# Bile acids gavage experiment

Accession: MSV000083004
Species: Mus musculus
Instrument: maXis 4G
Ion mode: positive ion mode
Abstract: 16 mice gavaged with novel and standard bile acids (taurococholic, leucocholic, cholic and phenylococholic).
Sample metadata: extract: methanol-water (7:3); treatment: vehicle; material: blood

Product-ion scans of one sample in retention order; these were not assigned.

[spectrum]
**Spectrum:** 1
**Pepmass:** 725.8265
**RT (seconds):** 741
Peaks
218.0774: 4; 257.0074: 4; 267.1046: 5; 269.0920: 4; 275.1151: 3; 280.0593: 3; 294.9546: 4; 324.8861: 3; 397.0970: 4; 400.1454: 5;
447.2028: 5; 589.3555: 4; 591.3123: 4; 679.3273: 4; 685.2946: 100; 686.2911: 38; 687.2979: 11; 703.2856: 4

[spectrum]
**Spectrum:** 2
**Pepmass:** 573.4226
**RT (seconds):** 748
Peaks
98.0914: 6; 119.0742: 5; 123.0296: 5; 132.9739: 5; 134.9891: 8; 137.0440: 9; 150.1239: 5; 160.0767: 5; 195.0388: 5; 205.0618: 100;
206.0659: 11; 259.0972: 5; 267.0991: 5; 269.1043: 5; 279.1996: 5; 439.1475: 7; 503.1909: 5

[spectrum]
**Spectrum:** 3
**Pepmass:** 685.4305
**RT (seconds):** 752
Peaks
115.0684: 42; 120.9819: 47; 137.0555: 74; 151.0681: 41; 173.1283: 54; 177.0799: 100; 237.0983: 48; 267.1102: 69; 329.1375: 41; 359.2099: 45;
367.1656: 43; 379.1538: 41; 385.1656: 57; 395.1238: 42; 423.2262: 42; 481.2754: 52; 615.4625: 92; 616.4821: 72

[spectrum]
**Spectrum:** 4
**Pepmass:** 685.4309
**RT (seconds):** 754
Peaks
95.0832: 6; 120.9864: 6; 181.0789: 8; 212.0928: 6; 238.1114: 6; 243.0866: 7; 251.1276: 6; 252.0878: 5; 267.1169: 6; 322.1737: 6;
349.1534: 6; 481.2244: 6; 557.2857: 8; 615.4880: 20; 616.4825: 8; 617.4833: 6; 683.4297: 6; 685.4276: 100

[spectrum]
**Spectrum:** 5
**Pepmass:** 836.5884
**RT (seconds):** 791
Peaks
146.9853: 8; 173.0788: 6; 184.0724: 100; 200.9524: 7; 226.9465: 5; 235.1203: 5; 651.5287: 8; 653.4749: 8; 653.6022: 8; 655.4833: 5;
657.5098: 19; 658.4987: 5; 777.4678: 8; 778.4706: 5; 779.4780: 7; 781.4970: 22; 834.5154: 6; 836.5997: 14

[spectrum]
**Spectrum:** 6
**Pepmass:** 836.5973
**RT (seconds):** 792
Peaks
86.0983: 13; 146.9836: 10; 184.0724: 100; 200.9478: 7; 207.9977: 14; 216.9238: 7; 226.9472: 15; 283.0144: 6; 362.9259: 6; 430.9022: 6;
652.5522: 5; 652.5976: 7; 653.4864: 10; 657.5143: 22; 776.5959: 10; 777.4555: 8; 781.4978: 30; 782.5000: 7

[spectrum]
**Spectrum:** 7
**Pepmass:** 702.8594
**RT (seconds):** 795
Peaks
158.9658: 11; 200.9534: 4; 204.1235: 1; 226.8885: 1; 226.9493: 100; 227.9119: 1; 227.9524: 3; 294.9367: 3; 336.9239: 3; 337.2931: 1;
352.9190: 1; 362.8503: 2; 362.9237: 12; 363.9336: 3; 368.8866: 1; 430.9194: 11; 443.2636: 2; 501.8550: 1

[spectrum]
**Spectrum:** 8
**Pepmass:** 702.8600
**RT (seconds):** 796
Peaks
80.0386: 1; 90.9774: 3; 158.9635: 12; 159.9668: 1; 164.9192: 1; 184.0749: 1; 200.9458: 2; 226.9507: 100; 227.9529: 4; 231.1335: 1;
291.9054: 2; 294.9363: 4; 362.9230: 16; 363.9273: 1; 425.8759: 2; 430.8615: 1; 430.9114: 8; 567.7821: 1

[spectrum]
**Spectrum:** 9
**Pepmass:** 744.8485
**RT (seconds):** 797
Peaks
184.0781: 7; 200.9516: 100; 201.9621: 6; 226.9532: 44; 270.9747: 5; 280.8998: 5; 336.9283: 75; 362.9180: 6; 378.9076: 5; 404.9127: 31;
428.9213: 5; 446.9310: 6; 447.9339: 5; 463.1808: 5; 472.9010: 20; 540.8793: 5; 582.8837: 7; 658.5488: 5

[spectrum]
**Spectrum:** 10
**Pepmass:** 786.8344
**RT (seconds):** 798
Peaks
106.9702: 8; 146.9828: 15; 158.9626: 22; 184.0728: 100; 185.0737: 12; 200.9527: 14; 216.9160: 7; 226.9514: 39; 242.9382: 15; 294.9279: 6;
310.9272: 21; 336.9271: 7; 378.8771: 7; 378.9076: 22; 446.9105: 10; 514.8850: 8; 556.8639: 6; 600.5078: 7
